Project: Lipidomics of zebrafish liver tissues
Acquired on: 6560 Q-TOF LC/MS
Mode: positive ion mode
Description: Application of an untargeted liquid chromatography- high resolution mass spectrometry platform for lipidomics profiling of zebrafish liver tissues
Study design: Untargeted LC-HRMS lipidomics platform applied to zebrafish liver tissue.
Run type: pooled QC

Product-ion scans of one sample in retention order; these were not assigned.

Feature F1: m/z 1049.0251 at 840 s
{104.9918, 36%}
{268.9936, 21%}
{433.0052, 26%}
{515.0040, 39%}
{533.9904, 22%}
{556.9110, 13%}
{556.9893, 43%}
{557.9957, 21%}
{639.0004, 25%}
{721.0012, 83%}
{722.0010, 20%}
{803.0057, 40%}
{885.0082, 100%}
{886.0065, 20%}
{936.9244, 12%}
{967.0234, 12%}
{1007.4481, 23%}
{1044.0004, 16%}

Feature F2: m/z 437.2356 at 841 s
{64.9773, 18%}
{187.9962, 8%}
{273.1779, 7%}
{437.2301, 100%}

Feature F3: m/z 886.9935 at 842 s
{104.9933, 33%}
{186.9931, 40%}
{228.9807, 49%}
{269.0001, 67%}
{269.0328, 32%}
{293.9696, 19%}
{393.9977, 22%}
{394.9633, 93%}
{434.9775, 32%}
{435.9830, 21%}
{476.9628, 66%}
{558.9658, 74%}
{559.0035, 59%}
{640.9687, 100%}
{641.9627, 22%}
{679.0453, 35%}
{722.9777, 59%}
{804.9768, 18%}

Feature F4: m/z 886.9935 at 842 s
{268.9981, 18%}
{392.9907, 54%}
{474.9937, 32%}
{476.9681, 15%}
{476.9999, 15%}
{515.0430, 21%}
{558.9699, 51%}
{640.9714, 100%}
{641.9716, 21%}
{668.9567, 13%}
{722.9766, 96%}
{724.3900, 12%}
{751.0198, 13%}
{782.9888, 12%}
{804.9736, 58%}
{805.4755, 14%}
{846.0414, 13%}
{886.9880, 43%}

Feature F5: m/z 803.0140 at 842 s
{104.9920, 2%}
{228.9831, 65%}
{229.9880, 3%}
{268.9967, 13%}
{392.9890, 100%}
{433.0000, 5%}
{474.9917, 40%}
{514.9967, 2%}
{539.9661, 3%}
{556.9949, 27%}
{557.0701, 3%}
{559.0249, 3%}
{592.2545, 3%}
{619.4725, 2%}
{639.0037, 11%}
{680.9849, 3%}
{762.9860, 3%}
{764.9631, 3%}

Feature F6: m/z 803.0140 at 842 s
{228.9808, 10%}
{268.9969, 6%}
{392.9892, 46%}
{393.9913, 9%}
{433.0015, 13%}
{474.9918, 52%}
{476.0057, 4%}
{515.0045, 8%}
{556.9954, 75%}
{557.0618, 3%}
{557.9970, 3%}
{638.9998, 100%}
{639.9086, 3%}
{640.0012, 4%}
{680.9766, 3%}
{721.0023, 52%}
{721.9396, 3%}
{803.0077, 11%}
